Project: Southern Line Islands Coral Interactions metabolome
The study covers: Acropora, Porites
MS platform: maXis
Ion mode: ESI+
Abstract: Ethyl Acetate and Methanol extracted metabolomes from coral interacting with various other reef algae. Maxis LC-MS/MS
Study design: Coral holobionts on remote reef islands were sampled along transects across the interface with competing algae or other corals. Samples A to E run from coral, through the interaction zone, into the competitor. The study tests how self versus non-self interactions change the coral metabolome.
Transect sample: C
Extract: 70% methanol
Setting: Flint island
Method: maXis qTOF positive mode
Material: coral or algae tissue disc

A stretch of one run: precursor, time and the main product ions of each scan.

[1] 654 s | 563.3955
226.9480:100 158.9616:36 561.3245:24 561.3697:22 561.4029:20 282.3176:15 520.5725:12 449.2374:11 256.2698:11 392.2437:11 270.3092:10 159.9691:10 234.0893:10 299.1571:10 252.1192:9 393.2890:9 499.3781:9 560.5873:9 305.1353:9 360.2502:9 498.4401:9 179.1023:9

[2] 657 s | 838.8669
362.9261:100 430.9139:100 226.9524:94 294.9400:54 432.9220:42 494.5637:36 634.8752:32 342.2204:31 115.0835:29 364.9355:29 495.5711:28 251.1337:28 770.8786:28 508.5844:26 244.2613:25 175.1232:24 504.9407:24 431.9231:23 490.8714:23 216.9211:22 228.1222:22 321.1663:22

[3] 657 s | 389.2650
179.0750:100 387.2058:84 189.0816:83 345.1945:80 387.2945:75 172.1204:73 386.1070:72 387.2378:72 287.1452:70 277.0997:69 317.1909:69 131.8736:67 193.0764:67 263.1202:67 120.9863:66 178.9904:66 187.1217:64 387.3220:64 165.1193:62 331.2710:62 111.0793:61 341.2086:61

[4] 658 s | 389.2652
387.2343:100 387.2438:79 123.0444:69 341.1985:65 301.1645:56 193.0852:52 251.0902:50 251.1312:49 268.8794:47 319.2047:47 345.2471:47 214.0496:46 387.3879:46 361.1357:45 139.0779:44 250.1166:43 261.2227:40 122.0309:39 271.1623:39 201.0816:38 387.1669:38 209.0790:36

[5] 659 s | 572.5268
123.1173:100 226.9525:94 375.3160:70 294.9520:69 123.0488:68 359.2584:66 235.1350:63 435.4156:63 233.0035:61 555.3934:61 464.3249:60 192.1487:59 515.4030:59 301.8937:58 429.2617:58 437.1908:58 317.1669:56 540.8367:56 125.1040:55 151.1154:55 188.9863:55 231.0359:55

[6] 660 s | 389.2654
303.2222:100 149.0351:83 179.1068:74 251.1209:74 321.1742:74 373.0395:71 209.0784:67 313.2154:65 206.1189:64 265.0639:62 178.9870:61 317.1466:59 334.1752:59 386.4037:59 168.0322:58 103.9560:57 215.1277:57 322.3013:57 329.1694:57 231.1320:55 277.1459:55 134.1044:54

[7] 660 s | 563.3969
226.9517:100 158.9628:45 561.3566:37 561.3337:31 561.4373:28 561.4016:23 140.1145:13 561.4864:13 482.1963:12 283.3130:11 218.7834:11 282.3173:10 320.1539:10 510.7847:10 63.0619:9 297.1736:9 349.3148:9 362.9182:9 363.9351:9 544.3632:9 286.9123:9 393.3363:9

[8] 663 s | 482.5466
480.5483:100 279.1629:21 451.2519:20 249.1241:20 450.2494:19 464.5043:19 219.1447:19 391.3555:17 168.1734:15 140.1516:15 282.3109:15 408.4412:14 259.2846:14 284.2002:14 269.2071:13 449.2312:13 480.2819:13 193.0781:13 293.2363:13 355.2342:13 449.2590:13 163.9416:12

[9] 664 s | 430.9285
226.9494:100 158.9642:75 429.2831:29 218.1255:27 143.0237:27 333.1651:27 90.9761:26 219.1319:26 363.2458:26 179.1105:25 203.1050:25 123.0827:24 373.2823:24 123.1180:23 313.1739:23 363.1790:23 371.2086:23 126.0280:23 429.2256:23 361.2652:22 159.9669:21 373.3092:21

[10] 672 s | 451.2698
449.2408:100 448.2988:82 319.1876:77 449.3849:62 448.2423:55 205.1644:54 392.2610:51 193.0834:49 315.1150:49 387.2815:46 384.1659:45 388.1957:44 164.1172:43 351.1715:43 449.2713:43 104.8848:42 337.1633:42 405.2611:41 49.9211:40 183.1154:39 250.1175:39 337.2254:39

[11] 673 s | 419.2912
417.4227:100 417.2886:94 416.4238:86 417.2546:70 349.2004:69 217.0560:59 123.0430:53 329.2751:47 196.1037:46 333.1545:44 237.1173:43 417.3606:43 331.3007:41 193.0813:41 149.0923:40 359.9413:39 195.0599:38 305.1811:38 123.0783:37 235.0958:37 235.2179:37 281.1171:37

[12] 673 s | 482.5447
480.5407:100 449.2397:57 452.2492:47 480.2623:46 149.1360:39 311.1907:38 339.8394:37 119.0903:36 266.9803:36 357.2427:35 226.2535:34 123.1181:33 347.1912:33 158.9716:32 169.0644:31 109.0984:30 415.2862:30 451.2535:30 230.2477:29 288.1182:29 138.1321:28 231.0969:28

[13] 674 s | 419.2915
417.4292:100 371.2492:59 313.1879:56 417.2643:53 417.2979:47 401.2894:39 193.0840:36 333.1817:35 403.2894:35 416.4201:35 289.1442:34 293.1311:34 331.3097:34 340.0834:34 401.3213:33 307.1747:32 217.1197:32 361.1600:32 403.2095:32 138.0603:31 238.1893:31 251.1549:31

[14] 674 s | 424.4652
228.2356:100 172.1720:96 219.1333:96 270.1488:95 358.1517:74 207.2056:67 268.3069:66 123.0746:63 298.3096:63 289.1289:62 164.1126:59 204.0235:59 307.1468:59 365.2756:59 237.1832:58 283.0175:56 126.1249:55 191.0704:55 229.2384:55 238.1033:55 385.1793:55 243.2878:53

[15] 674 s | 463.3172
461.3400:100 405.2183:62 461.2679:57 461.3106:55 158.9775:46 319.1530:44 353.7620:41 460.8803:41 273.1866:39 372.3391:39 173.0768:38 399.3421:38 347.2004:37 349.2655:37 153.0511:37 161.0925:37 460.9231:37 143.0745:34 191.0713:34 269.0736:34 205.1707:33 346.2036:33

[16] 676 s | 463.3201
461.3276:100 461.2810:90 367.3156:71 461.2574:68 424.4538:56 169.0453:52 277.1793:50 391.3262:50 301.2848:47 175.1180:46 111.0017:45 251.0940:45 329.2023:45 461.3706:45 162.0038:44 291.1931:44 263.0461:43 403.3270:43 249.1852:42 375.3191:42 407.1894:42 421.2083:42

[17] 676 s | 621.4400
226.9510:100 216.9223:81 619.3795:73 293.1255:54 333.0958:50 163.0822:49 265.1046:48 273.2140:48 109.0996:46 335.2169:46 340.3490:46 284.2924:44 311.3059:44 261.1064:42 132.9891:41 249.1381:41 595.8364:40 315.3469:39 372.2023:39 523.8132:39 139.1363:38 215.0666:38

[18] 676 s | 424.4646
249.1161:100 179.1134:81 139.1105:67 289.1454:65 200.1987:59 144.1484:56 165.0146:54 228.2365:54 351.2112:54 123.1170:53 152.9754:53 235.1316:53 304.1243:52 121.1002:51 274.0865:51 137.1308:49 155.0650:48 375.1533:48 152.0757:47 172.1771:47 207.0718:47 359.2123:47

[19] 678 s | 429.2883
158.9635:100 90.9743:26 109.0391:23 137.0545:23 373.2392:22 226.9468:21 218.0156:19 191.1066:17 205.2026:17 313.1870:17 345.2828:17 402.8308:17 426.4565:17 198.2180:17 369.1821:17 321.1663:16 108.0542:15 296.1245:15 305.1729:15 329.1693:15 371.2066:15 112.1115:15

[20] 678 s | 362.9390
361.2704:100 226.9503:85 158.9653:74 361.2291:59 295.1686:28 164.8633:24 303.1742:23 318.2190:21 90.9768:21 128.9142:20 219.1071:20 242.8661:19 307.1577:18 195.0946:18 305.1727:18 265.1414:18 79.0078:17 293.2372:17 262.0747:16 276.1689:16 303.2391:16 235.1193:16

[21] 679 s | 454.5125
254.2844:100 230.2481:80 436.4870:44 227.2538:43 231.2541:35 258.2774:35 226.2541:34 451.2593:31 255.2845:25 319.1535:25 452.2595:23 123.0792:22 139.0128:22 282.3139:21 287.1344:21 202.2140:21 258.0690:20 409.7025:20 253.1147:20 283.2556:19 316.0711:19 341.1874:19

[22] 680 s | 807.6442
523.5972:100 522.5920:79 294.9468:63 226.9492:54 362.9347:44 477.5342:43 311.0239:37 226.1327:34 524.6043:34 215.1184:34 805.5305:33 449.2430:32 147.0938:31 161.0243:31 303.1417:31 361.2357:31 807.6473:31 200.9619:30 269.2533:30 130.1543:29 481.2645:29 509.2506:29

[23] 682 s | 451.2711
226.2496:100 198.2205:64 254.2826:62 436.4832:61 449.2895:54 258.2732:46 230.2525:43 178.9863:41 180.9914:38 324.3626:30 448.2983:29 283.3452:28 449.2429:28 156.1392:24 329.2401:24 165.0866:23 433.3049:23 226.9441:23 235.1210:23 265.1275:22 243.1104:22 245.0711:21

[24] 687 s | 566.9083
226.9514:100 158.9635:21 563.3730:16 254.2840:11 454.4996:10 564.3761:10 438.4760:9 565.3684:9 215.1393:8 391.3256:8 391.2193:8 487.3231:8 172.9541:8 254.2403:8 532.6823:7 282.3167:7 417.3889:7 175.0782:7 227.9633:7 249.1503:7 284.2986:7 441.1808:7

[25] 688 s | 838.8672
430.9110:100 226.9488:82 362.9270:61 522.5960:37 498.8992:27 523.5990:27 454.4947:25 709.8456:16 312.9851:15 217.1370:15 416.2211:15 703.5085:14 106.9456:14 459.3896:14 361.8520:13 485.3285:13 181.1066:13 364.0091:13 834.6008:12 294.9390:12 295.9384:12 353.0693:12

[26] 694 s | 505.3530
503.3824:100 399.2917:74 503.2964:74 424.0149:72 335.1899:70 406.2780:70 97.0689:69 172.1177:67 485.3959:67 446.2626:66 503.4161:66 226.9512:65 352.2001:64 279.1614:62 232.0953:57 366.8991:55 375.2109:55 418.2558:55 158.9680:54 96.9258:53 198.9249:53 389.1779:53

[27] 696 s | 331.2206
121.0997:100 329.1888:62 215.8575:61 122.1071:57 302.1720:44 290.1434:42 135.1178:40 139.0771:30 275.1704:21

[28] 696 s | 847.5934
185.1120:100 522.5930:62 186.1145:59 182.1874:54 523.6031:54 297.1452:45 226.9523:45 430.9095:44 685.4243:39 844.6740:39 645.0331:36 542.9599:33 204.0888:32 231.1978:32 686.4354:32 161.1253:31 249.8129:31 454.4843:31 188.1624:30 351.1761:30 634.8777:30 182.1530:29

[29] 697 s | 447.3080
445.3601:100 445.2740:77 445.3239:69 179.1245:60 445.2820:58 445.2579:50 445.2471:44 417.2242:42 180.9886:41 166.0942:37 301.0825:37 359.2515:36 109.1010:35 171.1285:35 277.1709:35 389.2986:35 226.9469:34 361.2007:34 261.1433:34 348.3762:34 391.3158:34 88.0894:33

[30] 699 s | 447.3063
445.2791:100 445.2526:82 445.3583:73 445.3307:67 389.2558:43 375.1922:39 391.2344:39 251.0952:36 351.2810:36 107.9692:36 349.1839:36 412.7413:34 279.1536:33 319.1836:33 123.0791:32 243.0210:32 333.1638:32 346.3075:32 195.0972:31 233.2271:31 240.9992:31 314.7983:31

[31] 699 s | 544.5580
440.3653:100 542.4957:91 193.0848:85 409.2672:79 377.3257:72 359.2338:69 431.3196:69 498.2751:69 209.0779:67 303.1626:67 334.2982:67 442.4310:67 485.4097:67 275.1113:66 305.1759:66 350.8148:66 349.0352:64 389.2920:63 483.3672:63 501.3989:63 234.1551:61 409.2014:61

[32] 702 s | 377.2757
191.0761:100 123.0504:94 175.0385:91 375.2384:83 309.1441:77 236.0106:74 319.1813:71 173.0744:70 241.0333:70 315.1481:70 235.1350:68 332.1983:68 207.0655:65 181.0804:64 244.0617:64 253.1368:62 289.2021:62 311.1295:62 359.2038:61 107.9689:59 321.1227:59 124.1125:58

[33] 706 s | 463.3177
461.3498:100 461.2910:92 374.2311:65 443.3606:55 373.2362:50 405.2543:45 193.0801:44 354.3763:44 277.1849:42 249.1403:40 275.0319:40 373.2038:40 444.2372:40 189.0864:39 393.2050:39 173.0218:38 221.0851:38 111.1145:38 223.0872:38 243.1171:38 295.1759:38 183.0567:37

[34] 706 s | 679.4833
607.3929:100 495.2728:76 551.3211:72 226.9502:64 543.5075:48 677.3414:47 663.4513:46 677.4041:42 608.4039:42 421.3293:39 270.9827:38 657.0233:38 552.3344:37 337.2228:37 648.4196:36 676.5992:36 552.3781:35 203.0325:34 481.2732:34 132.9931:33 418.4296:33 446.8963:33

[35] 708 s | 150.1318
135.1009:100 134.0943:30 105.0458:21 106.0568:20 118.0656:20 125.0719:19 133.0757:19 121.0799:19 132.0810:19 107.0710:18 136.1096:18 120.0777:15 119.0256:15 134.9626:6 136.1398:3

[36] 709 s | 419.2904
158.9604:100 417.2627:78 234.1265:76 203.1082:73 165.0899:72 149.1118:70 333.2039:65 351.1784:64 142.0639:62 226.1287:62 263.1204:62 361.1963:62 123.0431:61 303.1437:61 282.3168:59 360.2148:59 416.2483:59 122.0912:58 233.1864:58 125.0203:57 249.1517:57 417.7562:57

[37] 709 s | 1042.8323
522.5925:100 523.5947:61 566.8867:53 226.9451:40 498.8956:34 702.8625:34 430.9138:29 362.9386:27 634.8761:24 853.5726:22 510.7405:21 317.2309:20 382.1290:19 770.8301:17 376.2960:16 619.4586:16 388.9484:15 454.2538:15 787.8435:15 358.8888:15 488.8984:15 661.5225:15

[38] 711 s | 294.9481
158.9617:100 293.1684:63 293.1314:59 236.1347:45 166.0887:35 179.0709:32 237.1021:30 160.1319:28 219.1323:28 235.1368:28 162.9894:27 207.1015:27 293.2184:26 137.0536:26 233.1104:26 107.0812:25 163.0744:24 263.1891:24 123.0431:23 227.0215:23 231.1939:23 278.1786:23

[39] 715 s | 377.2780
375.2431:100 319.1880:33 375.3230:27 375.1884:26 256.1690:22 193.0872:22 263.1670:21 213.8760:20 81.8760:20 241.1714:19 245.0754:18 119.0819:18 122.9616:18 209.1146:18 316.2184:18 204.1025:17 237.1087:17 241.0045:17 249.1050:17 189.0859:17 221.1200:16 335.2220:16

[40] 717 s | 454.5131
254.2833:100 226.2545:79 436.4792:76 255.2843:61 451.2504:61 437.4850:49 452.4750:44 452.2602:39 173.1181:38 287.2816:37 291.1571:36 185.1220:35 432.3934:35 123.0742:34 267.1533:34 167.1037:34 269.2883:34 231.2531:32 243.1256:32 258.2744:31 261.1142:31 212.2462:30

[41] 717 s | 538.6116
536.5762:100 254.2875:72 282.3126:71 256.2549:46 284.2912:39 226.9513:32 483.5317:30 493.5556:29 301.1617:28 483.2691:28 520.5774:28 469.3844:27 226.1829:26 295.1476:26 123.1228:26 227.9644:26 338.1654:26 535.3147:25 169.0544:24 338.6670:24 207.1305:24 291.1504:24

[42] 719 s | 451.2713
226.2528:100 436.4867:83 449.2719:75 230.2506:53 178.9876:43 219.1392:40 177.1380:36 233.1297:35 180.9864:34 448.2812:34 175.8186:33 181.0775:33 253.1333:31 391.2617:31 268.3070:30 390.2230:30 282.3135:30 321.2650:30 179.0983:29 200.1980:29 266.2895:29 82.0565:28

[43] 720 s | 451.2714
449.2769:100 226.2540:94 254.2808:68 180.9832:54 448.2946:48 449.2426:47 436.4788:42 198.2196:39 95.0847:36 188.9790:36 203.9982:35 137.0614:33 403.3660:33 218.1271:32 289.1785:31 179.0160:31 320.1819:30 101.0602:30 323.2271:30 385.3206:30 123.0836:29 390.2197:29

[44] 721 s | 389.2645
387.2309:100 187.0363:48 229.8619:44 184.9084:39 246.1831:39 387.3077:39 99.0808:39 277.1383:38 299.1484:37 209.1178:36 312.8970:36 166.0866:35 261.1435:35 205.1134:34 315.1402:33 331.2172:33 370.1603:33 123.0368:32 236.1415:32 151.1461:31 197.0616:31 227.0851:31

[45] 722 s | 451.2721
449.2812:100 124.9342:73 230.2434:66 226.2544:65 391.2492:64 436.4898:60 290.1837:52 178.9888:50 419.2028:49 449.2516:48 323.1795:44 150.0665:43 198.2228:42 323.2153:41 419.0561:41 436.0728:41 320.1774:38 333.2465:38 215.1384:37 358.2227:37 253.1298:36 433.3133:36

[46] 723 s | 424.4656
172.1690:100 422.2459:25 173.1749:14 200.1998:12 154.1640:12 324.3232:11 181.0804:11 201.2069:10 327.1754:10 287.2140:10 155.1615:10 357.1514:10 115.0279:9 138.0653:9 228.2334:9 277.1458:9 121.0652:9 312.1524:9 335.1848:9 153.0914:8 97.1002:8 291.1180:8

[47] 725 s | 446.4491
273.1288:100 374.9457:88 193.0878:86 335.1846:83 345.3542:83 226.9517:80 429.2530:80 203.1414:77 106.9484:73 329.1760:73 361.2914:73 252.0939:72 359.2958:72 415.4285:70 389.2364:69 233.1158:67 259.1134:67 395.0602:67 214.0495:66 103.0188:64 115.0731:64 158.9642:64

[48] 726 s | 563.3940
226.9518:100 158.9630:27 282.3128:26 561.4360:20 561.3381:19 253.0994:17 503.3677:15 560.5173:14 195.9633:13 510.5533:12 357.1405:12 247.2129:11 284.2965:11 189.0516:11 560.4656:11 104.9957:11 245.1206:10 501.3915:10 452.2574:10 280.2229:10 362.9262:9 427.3207:9

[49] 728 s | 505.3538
503.3069:100 457.2789:78 232.9115:73 503.3934:64 193.0872:61 463.1444:61 235.0853:59 329.1981:59 503.4122:59 299.1840:58 369.2050:54 137.0615:53 256.2913:53 305.1381:52 503.4052:52 107.0428:50 165.0449:50 296.3471:49 406.2093:49 211.0629:48 293.1732:48 317.2826:48

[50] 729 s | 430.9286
158.9622:100 226.9506:91 429.3167:42 387.2671:37 429.2858:35 429.2345:33 291.1535:28 237.1403:25 403.3379:24 275.1313:24 179.1065:23 293.1349:22 396.1948:22 121.1021:20 115.0769:20 160.9689:20 188.9909:20 319.1961:20 373.3023:20 225.1434:19 365.1927:19 415.2856:19

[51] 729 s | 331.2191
135.1064:100 314.2372:96 245.1449:90 97.0609:88 263.1293:85 269.2536:79 329.1866:79 122.0611:75 91.0546:73 251.0228:69 271.1282:67 271.0921:63 276.1854:62 290.1371:58 297.9388:52 104.9444:50 240.2645:48 255.1230:48 215.0690:38 277.1720:38 275.1676:27 263.1874:19

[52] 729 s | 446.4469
175.0280:100 391.2267:94 165.1266:63 174.9316:63 403.2779:59 309.1317:57 249.1060:55 370.1614:54 165.0908:53 226.9495:53 145.0264:52 313.1550:49 361.2660:49 390.1881:49 399.2392:49 153.0464:48 158.9601:48 237.1066:48 399.2710:48 313.2043:47 389.2726:47 308.1945:46

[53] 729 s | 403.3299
401.2953:100 305.1552:62 331.2449:60 317.1972:59 389.2412:59 238.1538:56 313.1585:56 345.2344:56 250.1469:55 251.0921:55 341.2005:55 219.1011:54 108.0768:51 233.1057:51 293.1826:51 334.2147:51 123.0813:50 207.0626:50 278.1437:50 343.2256:50 135.0036:49 401.2206:49

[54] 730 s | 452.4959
228.2299:100 256.2605:81 242.2770:63 226.2496:62 87.0705:59 436.4739:59 100.0817:54 153.1294:52 222.1244:52 254.2793:52 137.0980:51 112.1088:50 295.1522:49 336.1846:47 449.2565:47 139.1142:44 248.9039:44 321.1963:44 382.0634:44 427.7911:44 286.3074:43 301.9290:43

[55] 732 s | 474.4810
116.0514:100 472.4731:85 429.2725:83 472.3187:76 418.3043:65 287.1994:64 151.8630:61 375.2802:60 471.3270:58 172.1119:57 233.0824:56 218.1193:55 132.9853:53 188.0437:53 364.1365:53 237.1107:52 171.0600:51 175.1186:50 386.3023:50 432.2509:50 116.0650:49 251.1291:49

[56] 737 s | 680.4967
607.3945:100 551.3337:82 226.9544:80 663.4330:78 677.4332:71 678.9438:66 221.0786:61 227.1965:60 193.1670:59 331.1866:59 677.9667:59 134.9994:58 669.2369:56 255.1672:55 365.1730:55 367.2488:54 663.4714:54 124.9385:53 265.0989:53 291.1615:53 351.1689:53 263.2969:52

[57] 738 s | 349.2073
238.1378:100 119.0522:96 347.2190:88 236.1303:80 303.1910:75 347.2595:71 123.0771:70 293.1490:70 291.1571:68 165.0502:64 331.1548:64 149.0924:61 177.0828:59 289.1721:59 162.0644:57 150.1013:55 261.1897:55 331.0679:52 291.1826:50 180.1017:48 347.1829:48 304.2003:46

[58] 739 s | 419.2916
417.3012:100 404.2172:31 153.0585:30 345.2487:30 287.1407:30 333.2144:29 204.1129:27 417.2219:26 303.1797:26 225.1371:25 293.1550:25 349.1799:25 193.0785:25 357.2257:25 417.2595:25 163.0791:24 289.1984:24 329.2784:24 207.0996:23 209.0807:23 358.2007:23 359.2341:23

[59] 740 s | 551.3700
254.2840:100 492.5464:75 282.3141:69 493.5526:67 549.3412:61 483.2845:58 226.9475:52 465.5193:51 239.1302:49 287.3364:48 283.3122:46 534.5585:45 203.0183:42 267.0858:42 163.0333:41 251.1171:41 194.0920:40 549.0572:39 183.0998:37 397.2607:37 516.6115:37 490.4376:36

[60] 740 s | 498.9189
158.9628:100 496.5414:64 226.9513:39 478.5375:21 497.3292:21 495.5690:19 496.8259:17 496.3268:17 268.2961:12 90.9811:11 309.1134:10 315.1827:10 419.2029:9 496.2370:9 223.1642:9 241.2614:9 471.8010:9 226.2581:9 302.0645:9 216.9259:8 286.3012:8 393.2163:8

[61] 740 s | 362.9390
361.2688:100 158.9620:97 361.2280:79 226.9486:31 361.1561:25 360.2092:22 263.1739:20 250.1187:18 303.1135:17 303.1520:17 195.0607:16 119.0843:16 247.0896:16 318.1223:16 222.1188:15 301.1761:15 361.1321:15 199.0869:15 125.9102:15 296.1920:15 299.1898:15 156.9511:14

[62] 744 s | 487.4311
216.9203:100 485.3918:86 485.1983:53 353.1612:39 411.1884:37 114.0602:36 195.1020:36 403.2282:35 349.2383:34 123.0411:33 137.1353:33 257.1190:33 253.1521:32 411.2207:31 191.1660:31 307.1075:31 205.0361:29 306.1073:29 316.1864:29 191.0615:28 351.1416:28 390.2650:27

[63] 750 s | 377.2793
375.2375:100 375.2274:49 165.0927:35 307.1389:31 235.1359:30 309.1093:30 141.0553:29 305.1643:29 107.9646:28 229.2313:27 123.0455:26 165.8813:26 179.0977:26 317.1948:26 121.0577:26 289.1298:26 238.1395:25 223.0959:24 253.1389:24 317.1320:24 359.2325:24 249.1081:23
